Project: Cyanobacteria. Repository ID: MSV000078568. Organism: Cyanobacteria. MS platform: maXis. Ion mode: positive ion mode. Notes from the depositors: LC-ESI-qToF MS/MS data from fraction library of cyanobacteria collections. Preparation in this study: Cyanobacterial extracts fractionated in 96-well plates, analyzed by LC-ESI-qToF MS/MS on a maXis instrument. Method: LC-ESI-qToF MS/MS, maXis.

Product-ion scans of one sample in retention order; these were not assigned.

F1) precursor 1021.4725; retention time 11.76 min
226.9518 13,
299.0796 15,
535.2935 13,
749.5136 100,
750.5212 68,
751.5129 27,
752.5284 10,
771.4974 17,
975.4611 15,
976.4628 11

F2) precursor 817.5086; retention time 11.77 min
495.2917 18,
496.2927 4,
749.5154 100,
750.5200 44,
751.5181 13,
752.5277 6,
771.4971 6,
772.5025 6

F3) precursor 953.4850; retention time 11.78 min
259.0794 9,
300.0797 9,
495.2892 12,
535.2815 23,
749.5140 100,
750.5146 49,
751.5225 17,
771.4980 12,
907.4656 32,
908.4722 12

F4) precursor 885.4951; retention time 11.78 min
495.2956 11,
496.2985 4,
749.5157 100,
750.5182 44,
751.5202 15,
881.5947 5

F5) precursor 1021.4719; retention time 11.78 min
226.9462 9,
362.9294 9,
474.3226 8,
495.2947 13,
535.2860 19,
749.5142 100,
750.5184 64,
751.5240 22,
772.5018 9,
975.4677 14

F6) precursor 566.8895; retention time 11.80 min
158.9636 39,
226.9529 76,
294.9391 30,
311.2572 93,
312.2631 41,
362.9254 100,
363.9354 24,
430.9123 53,
431.9135 19,
547.4742 44

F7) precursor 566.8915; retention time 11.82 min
158.9631 30,
226.9524 100,
294.9400 42,
311.2599 45,
362.9252 97,
363.9347 25,
430.9141 80,
431.9216 12,
547.4627 20,
548.4742 15

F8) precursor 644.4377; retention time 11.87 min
140.0507 17,
194.0994 17,
226.9517 13,
340.1760 15,
358.1937 12,
372.1960 12,
376.2338 13,
390.2119 14,
642.4218 19,
644.4297 100

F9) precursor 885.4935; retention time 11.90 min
140.0531 7,
203.0545 8,
226.9532 17,
495.2971 26,
496.2979 8,
583.8853 7,
634.8611 10,
749.5172 100,
750.5242 53,
751.5253 22

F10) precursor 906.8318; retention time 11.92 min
158.9638 16,
226.9515 100,
294.9389 16,
362.9247 25,
430.9085 26,
498.9042 21,
566.8781 17,
634.8732 20,
702.8751 21,
770.8585 22

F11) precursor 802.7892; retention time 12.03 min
158.9658 20,
165.0956 13,
226.9530 100,
294.9450 17,
362.9251 28,
420.8296 12,
430.9118 20,
430.9541 14,
498.8954 29,
626.8939 13

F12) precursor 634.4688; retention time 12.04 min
158.9637 8,
226.9504 16,
344.2052 4,
362.9268 7,
376.2289 20,
388.3166 18,
389.3215 8,
430.9146 9,
632.4732 9,
634.4633 100

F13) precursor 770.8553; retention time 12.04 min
158.9621 14,
226.9517 100,
362.9221 15,
417.0258 14,
430.9118 24,
473.0730 14,
498.9012 34,
566.8868 18,
634.8752 23,
702.8785 10

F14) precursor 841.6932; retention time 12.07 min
158.9640 22,
226.9511 100,
294.9372 26,
362.9255 28,
430.9129 44,
566.8908 21,
585.4432 21,
634.8806 19,
702.8580 16,
839.4748 16

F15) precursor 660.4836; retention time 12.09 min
109.0268 10,
170.0991 10,
226.9492 12,
376.2309 14,
415.3316 18,
456.8337 13,
521.8552 12,
577.1903 13,
656.5069 11,
660.4790 100

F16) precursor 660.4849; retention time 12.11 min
97.0103 9,
194.1052 10,
252.8699 10,
376.2359 29,
377.2304 10,
414.3336 40,
415.3350 28,
592.8015 15,
658.6250 14,
660.4763 100

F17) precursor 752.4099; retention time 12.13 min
495.2974 8,
693.3429 10,
709.3796 100,
710.3820 43,
711.3776 53,
712.3828 33,
713.3865 10,
749.5175 17,
750.4011 8,
750.5200 12

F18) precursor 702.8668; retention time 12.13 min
158.9651 20,
226.9515 100,
262.1252 13,
345.1622 11,
362.9279 29,
364.9233 11,
374.2266 14,
430.9145 83,
431.9189 10,
498.9008 21

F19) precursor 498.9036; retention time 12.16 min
158.9646 22,
226.9527 100,
227.9547 6,
294.9355 6,
298.9157 6,
362.9272 31,
363.9335 6,
495.5698 13,
496.2881 11,
496.5448 9

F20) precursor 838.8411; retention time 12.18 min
158.9632 20,
226.9511 100,
294.9357 21,
362.9289 28,
430.9137 31,
498.9023 21,
566.8862 53,
634.8710 30,
702.8596 30,
770.8528 24

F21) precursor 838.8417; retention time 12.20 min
174.1282 14,
226.9526 100,
291.1893 14,
362.9269 29,
430.9185 26,
566.8843 42,
634.8790 26,
702.8541 23,
703.8561 16,
770.8449 18

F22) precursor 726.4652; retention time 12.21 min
685.4351 100,
686.4380 44,
687.4397 15,
726.4601 4

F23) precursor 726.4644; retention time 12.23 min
685.4370 100,
686.4393 42,
687.4427 11,
726.4634 3

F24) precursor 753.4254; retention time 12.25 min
158.9650 18,
685.4343 100,
686.4350 29,
709.3800 89,
710.3779 59,
711.3773 51,
712.3888 22,
750.5186 26,
751.5065 20,
753.4203 22

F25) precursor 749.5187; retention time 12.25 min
226.9507 25,
430.9145 19,
496.2948 20,
685.4344 74,
686.4315 36,
709.3826 100,
710.3812 72,
711.3807 66,
746.8416 33,
749.5146 55

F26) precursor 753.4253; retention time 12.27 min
226.9516 14,
685.4332 100,
686.4391 33,
687.4411 17,
709.3785 40,
710.3810 23,
711.3803 23,
712.3815 18,
750.5180 20,
753.4205 14

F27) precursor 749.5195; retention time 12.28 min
226.9507 47,
495.2961 23,
685.4341 80,
686.4379 37,
709.3795 100,
710.3838 57,
711.3815 47,
712.3787 22,
747.8420 21,
749.5158 54

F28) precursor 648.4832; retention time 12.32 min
195.1102 10,
226.9496 27,
342.1712 9,
379.9154 11,
388.3181 15,
389.3249 11,
430.9111 11,
515.7534 10,
646.4789 11,
648.4824 100

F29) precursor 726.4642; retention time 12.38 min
226.9533 9,
252.8754 4,
599.8542 4,
685.4357 100,
685.5506 4,
686.4394 69,
687.4474 10,
688.4297 5,
696.4929 4,
724.4920 5

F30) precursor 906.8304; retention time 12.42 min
158.9683 19,
226.9530 100,
362.9238 34,
430.9121 18,
498.9124 22,
566.8875 17,
634.8782 28,
702.8671 36,
703.8664 16,
770.8513 29

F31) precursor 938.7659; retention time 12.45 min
75.0520 14,
226.9525 100,
362.9233 18,
363.9486 13,
430.9143 39,
498.8959 14,
634.8618 24,
634.8978 25,
770.8422 15,
831.3312 18
